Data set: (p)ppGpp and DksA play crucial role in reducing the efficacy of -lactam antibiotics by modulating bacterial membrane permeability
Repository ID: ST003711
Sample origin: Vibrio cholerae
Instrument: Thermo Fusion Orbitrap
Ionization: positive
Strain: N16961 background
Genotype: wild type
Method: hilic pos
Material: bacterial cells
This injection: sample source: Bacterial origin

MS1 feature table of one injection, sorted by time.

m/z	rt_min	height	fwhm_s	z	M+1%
866.5251	1.70	1.1e4	16	-	-
202.1802	1.70	1.0e4	41	-	-
887.4548	1.70	9.6e3	9	-	-
297.2399	1.70	9.4e3	21	-	-
430.2437	1.70	7.9e3	28	-	-
309.2466	1.70	7.1e3	44	-	-
908.3844	1.70	6.8e3	14	-	-
817.7139	1.73	4.5e4	9	-	-
819.7109	1.73	3.6e4	7	-	-
96.9219	1.73	3.3e4	27	-	-
838.6430	1.73	3.2e4	7	-	-
815.7168	1.73	3.1e4	9	-	-
346.3317	1.73	2.4e4	11	-	-
840.6406	1.73	2.4e4	9	-	-
861.5701	1.73	2.3e4	7	-	-
822.6696	1.73	2.1e4	5	-	-
836.6458	1.73	2.1e4	9	-	-
859.5725	1.73	2.0e4	14	-	-
843.5986	1.73	1.9e4	7	-	-
824.6670	1.73	1.8e4	5	-	-
801.7401	1.73	1.6e4	7	-	-
820.6722	1.73	1.6e4	7	-	-
864.5277	1.73	1.5e4	16	-	-
845.5959	1.73	1.4e4	7	-	-
841.6010	1.73	1.1e4	14	-	-
882.4992	1.73	9.6e3	18	-	-
381.2174	1.73	7.7e3	12	-	-
901.4314	1.73	7.3e3	16	-	-
221.1384	1.73	7.1e3	21	-	-
759.2226	1.73	6.2e3	27	-	-
777.8521	1.76	8.5e4	7	-	-
773.8580	1.76	5.8e4	7	-	-
796.7845	1.76	5.2e4	7	-	-
798.7816	1.76	5.0e4	7	-	-
779.8495	1.76	5.0e4	5	-	-
794.7873	1.76	4.9e4	7	-	-
771.8610	1.76	3.8e4	5	-	-
736.9544	1.76	2.3e4	9	-	-
781.8465	1.76	2.3e4	5	-	-
738.9517	1.76	2.2e4	7	-	-
792.7904	1.76	2.1e4	7	-	-
740.9489	1.76	1.8e4	9	-	-
762.9145	1.76	1.3e4	9	-	-
285.0984	1.76	1.2e4	14	-	-
485.2576	1.76	1.2e4	32	-	-
663.4538	1.76	1.2e4	34	-	-
301.1144	1.76	1.2e4	7	-	-
176.0376	1.76	1.1e4	14	-	-
215.1254	1.76	9.2e3	25	-	-
564.3381	1.76	7.9e3	32	-	-
448.2543	1.76	7.7e3	23	-	-
413.2172	1.76	7.7e3	23	-	-
218.1540	1.76	7.7e3	20	-	-
125.1074	1.76	6.7e3	32	-	-
758.9199	1.79	6.6e4	9	-	-
750.9316	1.79	5.9e4	9	-	-
760.9173	1.79	2.9e4	11	-	-
573.9882	1.79	1.9e4	11	-	-
574.9869	1.79	1.9e4	11	1	51
572.9898	1.79	1.8e4	12	-	-
154.0863	1.79	1.2e4	16	-	-
94.0322	1.79	1.2e4	9	-	-
288.2897	1.79	1.0e4	9	-	-
343.2957	1.79	9.4e3	7	-	-
769.5420	1.79	9.3e3	21	-	-
314.3418	1.79	8.3e3	7	-	-
104.0707	1.79	7.6e3	18	-	-
169.1336	1.79	7.5e3	30	-	-
120.0656	1.79	7.0e3	9	-	-
110.0601	1.79	7.0e3	18	-	-
480.2805	1.79	6.9e3	27	-	-
570.9927	1.79	6.7e3	27	-	-
734.9929	1.82	2.5e4	35	-	-
349.0546	1.82	2.2e4	12	-	-
127.0503	1.82	2.1e4	9	-	-
732.9961	1.82	2.1e4	35	-	-
111.0554	1.82	1.8e4	32	-	-
730.9988	1.82	1.2e4	35	-	-
229.1183	1.82	1.1e4	14	-	-
894.0046	1.82	1.1e4	16	-	-
571.9912	1.82	9.8e3	25	-	-
411.9829	1.82	9.0e3	30	-	-
502.2436	1.82	7.0e3	16	-	-
436.2543	1.82	6.4e3	32	-	-
98.0714	1.82	6.3e3	7	-	-
150.0550	1.85	4.6e4	12	-	-
286.3105	1.85	1.7e4	12	-	-
146.0812	1.85	8.1e3	32	-	-
402.2124	1.85	7.3e3	27	-	-
360.9774	1.87	5.4e4	53	-	-
312.0960	1.87	1.1e4	14	-	-
252.9732	1.87	7.5e3	30	-	-
728.0052	1.90	4.0e4	35	-	-
251.1503	1.90	1.6e4	20	-	-
148.0969	1.90	1.2e4	16	-	-
722.0159	1.90	1.2e4	35	-	-
128.0707	1.90	1.0e4	30	-	-
727.5257	1.90	9.3e3	28	-	-
131.0816	1.90	8.1e3	25	-	-
680.9936	1.90	8.0e3	34	-	-
888.5323	1.90	6.6e3	28	-	-
678.9965	1.90	6.6e3	32	-	-
309.9707	1.90	6.3e3	27	-	-
122.0965	1.90	6.2e3	18	-	-
139.0696	1.90	5.7e3	21	-	-
884.5382	1.93	2.5e4	32	-	-
170.0812	1.93	2.0e4	14	-	-
484.0186	1.93	1.3e4	18	-	-
615.5285	1.93	1.1e4	27	-	-
618.5237	1.93	8.6e3	25	-	-
722.5330	1.96	3.1e4	32	-	-
718.0220	1.96	2.7e4	35	-	-
716.0255	1.96	2.2e4	35	-	-
156.9840	1.96	1.9e4	43	-	-
720.5357	1.96	1.3e4	30	-	-
123.0918	1.96	1.0e4	118	-	-
743.9820	1.96	8.9e3	28	-	-
188.1281	1.96	6.7e3	16	-	-
158.9811	1.96	6.3e3	28	-	-
739.9876	1.99	8.0e4	35	-	-
262.2377	1.99	3.1e4	20	-	-
482.3244	1.99	2.2e4	12	1	32
356.9826	1.99	2.2e4	35	-	-
147.0765	1.99	1.5e4	11	-	-
163.1230	1.99	1.3e4	9	-	-
121.0397	2.02	2.4e4	27	-	-
736.9896	2.02	1.9e4	35	-	-
666.0544	2.02	1.2e4	23	-	-
518.2647	2.02	1.0e4	23	-	-
490.2331	2.02	1.0e4	20	-	-
984.0747	2.02	9.6e3	21	-	-
815.0791	2.02	8.6e3	20	-	-
456.5188	2.02	8.2e3	18	-	-
518.3174	2.02	8.2e3	14	-	-
430.0170	2.02	8.2e3	21	-	-
323.0121	2.02	6.7e3	20	-	-
517.9896	2.02	6.2e3	25	-	-
562.5250	2.05	4.6e4	32	-	-
561.5265	2.05	3.2e4	34	-	-
724.5298	2.05	2.8e4	32	-	-
565.5206	2.05	2.7e4	32	1	60
882.5416	2.05	2.1e4	32	-	-
362.9739	2.05	2.1e4	35	-	-
91.9665	2.05	1.5e4	35	-	-
521.9838	2.05	7.3e3	32	-	-
403.5154	2.05	7.0e3	23	-	-
627.9902	2.05	6.5e3	14	-	-
868.0830	2.05	6.1e3	20	-	-
264.1078	2.08	4.3e4	21	1	16
885.5367	2.08	2.4e4	32	1	74
492.2488	2.08	2.0e4	16	-	-
610.0562	2.08	1.2e4	23	-	-
360.3627	2.08	1.2e4	7	-	-
825.0638	2.08	1.1e4	25	-	-
540.3305	2.08	9.6e3	27	-	-
502.0519	2.08	9.2e3	20	-	-
290.0025	2.08	6.7e3	28	-	-
710.5708	2.08	6.5e3	11	-	-
137.1074	2.08	5.7e3	20	-	-
396.0457	2.08	5.7e3	14	-	-
246.0973	2.11	6.4e4	21	1	12
563.5235	2.11	4.8e4	32	-	-
741.9843	2.11	2.5e4	35	-	-
725.5286	2.11	2.2e4	32	1	57
721.5342	2.11	2.1e4	30	-	-
672.4091	2.11	1.0e4	27	-	-
616.5273	2.11	1.0e4	32	-	-
482.0218	2.11	1.0e4	30	-	-
244.2635	2.11	7.1e3	7	-	-
485.0174	2.11	6.7e3	21	-	-
346.0386	2.11	6.1e3	18	-	-
343.0419	2.11	6.1e3	18	-	-
418.5537	2.14	3.7e4	23	-	-
549.0647	2.14	3.4e4	21	-	-
312.5472	2.14	2.5e4	21	-	-
720.0190	2.14	2.1e4	35	-	-
823.0673	2.14	2.0e4	23	-	-
869.0808	2.14	1.9e4	20	-	-
505.0482	2.14	1.9e4	18	-	-
980.0801	2.14	1.9e4	23	-	-
560.5280	2.14	1.8e4	32	-	-
291.0382	2.14	1.8e4	20	-	-
498.0581	2.14	1.7e4	20	-	-
307.9735	2.14	1.6e4	35	-	-
108.9931	2.14	1.2e4	32	-	-
617.5254	2.14	1.1e4	30	-	-
714.0297	2.14	1.1e4	32	-	-
606.3699	2.14	1.1e4	32	-	-
654.0734	2.14	1.0e4	27	-	-
527.5558	2.14	7.6e3	14	-	-
375.0166	2.14	7.4e3	18	-	-
481.0234	2.14	6.5e3	20	-	-
399.0417	2.14	6.1e3	12	-	-
167.0928	2.14	6.0e3	11	-	-
395.0477	2.17	7.2e4	25	-	-
871.0779	2.17	6.7e4	20	-	-
364.5520	2.17	4.9e4	25	-	-
139.0503	2.17	4.1e4	28	-	-
564.5221	2.17	4.0e4	32	-	-
723.5319	2.17	3.4e4	32	-	-
821.0703	2.17	2.7e4	23	-	-
474.5525	2.17	2.6e4	18	-	-
363.5534	2.17	2.6e4	23	-	-
553.5572	2.17	2.3e4	20	-	-
394.0489	2.17	2.1e4	21	-	-
713.5666	2.17	2.1e4	18	-	-
552.5589	2.17	2.1e4	21	-	-
981.0792	2.17	2.0e4	20	-	-
817.0768	2.17	1.8e4	23	-	-
979.0812	2.17	1.7e4	23	-	-
714.5635	2.17	1.6e4	20	-	-
872.5757	2.17	1.5e4	16	-	-
348.5150	2.17	1.3e4	27	-	-
426.2618	2.17	1.2e4	20	-	-
711.5684	2.17	1.2e4	18	-	-
349.5136	2.17	1.2e4	27	-	-
601.0691	2.17	1.0e4	23	-	-
977.0849	2.17	1.0e4	16	-	-
880.5444	2.17	9.6e3	30	-	-
519.9866	2.17	9.3e3	34	-	-
579.5614	2.17	6.1e3	16	-	-
476.5497	2.17	6.1e3	21	-	-
250.9761	2.17	5.8e3	27	-	-
347.5165	2.17	5.7e3	16	-	-
181.0376	2.20	8.1e4	23	-	-
503.0511	2.20	5.7e4	25	-	-
339.0486	2.20	5.7e4	21	-	-
472.5555	2.20	5.4e4	20	-	-
366.5490	2.20	5.3e4	18	-	-
442.0597	2.20	4.7e4	23	1	31
419.5522	2.20	4.6e4	20	-	-
603.0664	2.20	4.6e4	25	-	-
870.0797	2.20	4.4e4	18	-	-
656.0697	2.20	4.3e4	25	-	-
337.0516	2.20	3.7e4	20	-	-
604.0650	2.20	3.5e4	16	-	-
420.5507	2.20	3.4e4	21	-	-
470.5584	2.20	3.3e4	16	-	-
417.5552	2.20	3.1e4	20	-	-
664.0575	2.20	3.0e4	25	-	-
819.0740	2.20	2.8e4	21	-	-
367.5475	2.20	2.5e4	21	-	-
883.5401	2.20	2.4e4	32	-	-
397.0447	2.20	2.3e4	21	-	-
982.0774	2.20	2.2e4	21	1	56
873.5751	2.20	2.0e4	18	-	-
551.5600	2.20	1.8e4	21	-	-
313.5457	2.20	1.6e4	16	-	-
525.5588	2.20	1.4e4	20	-	-
555.5544	2.20	1.3e4	20	-	-
368.5460	2.20	1.3e4	16	-	-
249.0704	2.20	1.3e4	21	-	-
192.1747	2.20	1.2e4	7	-	-
469.5599	2.20	1.1e4	21	-	-
871.5775	2.20	1.1e4	21	-	-
199.9699	2.20	1.1e4	32	-	-
429.0186	2.20	9.3e3	20	-	-
550.5619	2.20	8.8e3	20	-	-
870.5786	2.20	8.3e3	12	-	-
105.0902	2.20	8.1e3	16	-	-
606.5616	2.20	7.2e3	14	-	-
457.5170	2.20	6.8e3	21	-	-
95.0605	2.20	6.0e3	20	-	-
613.0520	2.20	5.8e3	12	-	-
650.8978	2.20	5.7e3	14	-	-
658.0666	2.23	7.7e4	25	1	9
232.0438	2.23	7.2e4	23	-	-
662.0607	2.23	6.0e4	27	-	-
389.0565	2.23	6.0e4	25	-	-
365.5505	2.23	5.5e4	25	-	-
230.0468	2.23	5.4e4	23	-	-
609.0575	2.23	5.2e4	27	-	-
473.5541	2.23	4.8e4	21	-	-
471.5570	2.23	4.7e4	20	-	-
344.0414	2.23	4.6e4	20	-	-
88.0637	2.23	4.5e4	20	-	-
495.0629	2.23	4.2e4	23	-	-
392.0520	2.23	3.9e4	21	-	-
450.0479	2.23	3.8e4	23	-	-
234.0409	2.23	3.3e4	21	-	-
102.1279	2.23	3.3e4	188	-	-
71.0372	2.23	3.2e4	25	-	-
305.9764	2.23	2.6e4	35	-	-
341.0454	2.23	2.6e4	20	-	-
194.0700	2.23	2.5e4	20	-	-
558.0515	2.23	2.3e4	21	-	-
311.5487	2.23	2.2e4	21	-	-
196.0671	2.23	2.2e4	23	-	-
611.0543	2.23	2.2e4	23	-	-
874.5733	2.23	2.0e4	20	1	68
554.5558	2.23	1.9e4	21	-	-
421.5493	2.23	1.8e4	20	-	-
303.9793	2.23	1.8e4	35	-	-
548.0663	2.23	1.8e4	25	-	-
310.5502	2.23	1.7e4	21	-	-
390.0550	2.23	1.6e4	16	-	-
712.5673	2.23	1.6e4	23	-	-
90.0608	2.23	1.6e4	21	-	-
286.0441	2.23	1.4e4	21	-	-
416.5567	2.23	1.4e4	21	-	-
978.0833	2.23	1.4e4	23	-	-
526.5575	2.23	1.1e4	21	-	-
197.9728	2.23	1.1e4	32	-	-
183.0347	2.23	1.1e4	14	-	-
236.0379	2.23	1.1e4	18	-	-
350.5120	2.23	1.0e4	18	-	-
725.0497	2.23	1.0e4	20	-	-
413.9800	2.23	1.0e4	30	-	-
524.5602	2.23	9.8e3	25	-	-
288.0411	2.23	9.7e3	20	-	-
198.0642	2.23	9.2e3	20	-	-
314.5443	2.23	8.0e3	18	-	-
79.0292	2.23	5.7e3	25	-	-
73.0343	2.26	1.6e4	21	-	-
887.5339	2.26	1.4e4	14	-	-
483.0200	2.26	1.0e4	23	-	-
452.0450	2.26	1.0e4	20	-	-
559.5295	2.26	7.2e3	28	-	-
377.0141	2.26	6.5e3	18	-	-
89.0598	2.26	5.8e3	19	-	-
130.0863	2.29	2.8e4	16	-	-
170.1176	2.29	1.6e4	7	-	-
188.1280	2.29	1.4e4	12	-	-
173.0921	2.32	1.9e4	19	-	-
650.3957	2.32	1.2e4	43	-	-
154.0863	2.32	1.1e4	7	-	-
84.0445	2.32	1.0e4	53	-	-
694.4222	2.32	1.0e4	32	-	-
138.0550	2.32	9.0e3	18	-	-
628.8844	2.32	8.4e3	23	-	-
132.0656	2.32	6.5e3	19	-	-
334.3035	2.32	6.0e3	18	-	-
775.8550	2.35	7.9e4	5	-	-
777.8522	2.35	7.9e4	7	-	-
773.8579	2.35	7.1e4	5	-	-
758.9198	2.35	6.7e4	7	-	-
750.9315	2.35	5.2e4	7	-	-
779.8495	2.35	4.8e4	5	-	-
360.2017	2.35	4.7e4	9	-	-
771.8609	2.35	3.6e4	5	-	-
302.0638	2.35	3.4e4	5	-	-
760.9170	2.35	3.2e4	9	-	-
738.9514	2.35	2.6e4	7	-	-
398.1308	2.35	2.0e4	14	-	-
759.8813	2.35	1.9e4	9	-	-
781.8466	2.35	1.9e4	9	-	-
802.7762	2.35	1.8e4	7	-	-
736.9545	2.35	1.4e4	5	-	-
235.1190	2.35	1.1e4	7	-	-
143.0816	2.35	1.0e4	16	-	-
796.7844	2.38	5.7e4	7	-	-
798.7816	2.38	5.1e4	7	-	-
817.7139	2.38	5.1e4	12	-	-
794.7875	2.38	4.8e4	7	-	-
819.7109	2.38	4.3e4	11	-	-
838.6432	2.38	4.3e4	12	-	-
840.6405	2.38	3.9e4	12	-	-
252.1091	2.38	3.9e4	11	-	-
815.7165	2.38	3.7e4	9	-	-
800.7787	2.38	3.1e4	7	-	-
859.5727	2.38	3.0e4	11	-	-
193.1084	2.38	2.9e4	11	-	-
836.6461	2.38	2.5e4	11	-	-
821.7083	2.38	2.5e4	12	-	-
845.5960	2.38	2.3e4	11	-	-
824.6668	2.38	2.3e4	11	-	-
178.9508	2.38	2.3e4	7	-	-
842.6376	2.38	2.0e4	12	-	-
792.7902	2.38	2.0e4	11	-	-
216.1594	2.38	1.9e4	23	-	-
861.5695	2.38	1.9e4	11	-	-
782.8075	2.38	1.9e4	7	-	-
801.7399	2.38	1.9e4	11	-	-
780.8107	2.38	1.9e4	9	-	-
863.5670	2.38	1.8e4	12	-	-
857.5755	2.38	1.8e4	11	-	-
813.7202	2.38	1.8e4	9	-	-
866.5252	2.38	1.5e4	9	-	-
826.6637	2.38	1.5e4	9	-	-
820.6722	2.38	1.4e4	12	-	-
834.6489	2.38	1.3e4	9	-	-
844.6348	2.38	1.2e4	11	-	-
847.5931	2.38	1.1e4	9	-	-
865.5642	2.38	9.8e3	14	-	-
160.0605	2.38	7.7e3	9	-	-
556.2752	2.38	7.7e3	14	-	-
738.4484	2.38	7.7e3	14	-	-
868.5229	2.38	7.1e3	7	-	-
217.1071	2.38	7.1e3	39	-	-
855.5788	2.38	7.0e3	9	-	-
672.9113	2.38	6.7e3	27	-	-
302.2075	2.41	8.2e4	11	1	17
125.0364	2.41	3.9e4	7	-	-
119.0605	2.41	3.8e4	7	-	-
161.9953	2.41	2.9e4	5	-	-
340.1634	2.41	1.8e4	9	-	-
880.5018	2.41	1.5e4	14	-	-
96.0445	2.41	1.4e4	11	-	-
864.5280	2.41	1.4e4	9	-	-
862.5306	2.41	9.8e3	9	-	-
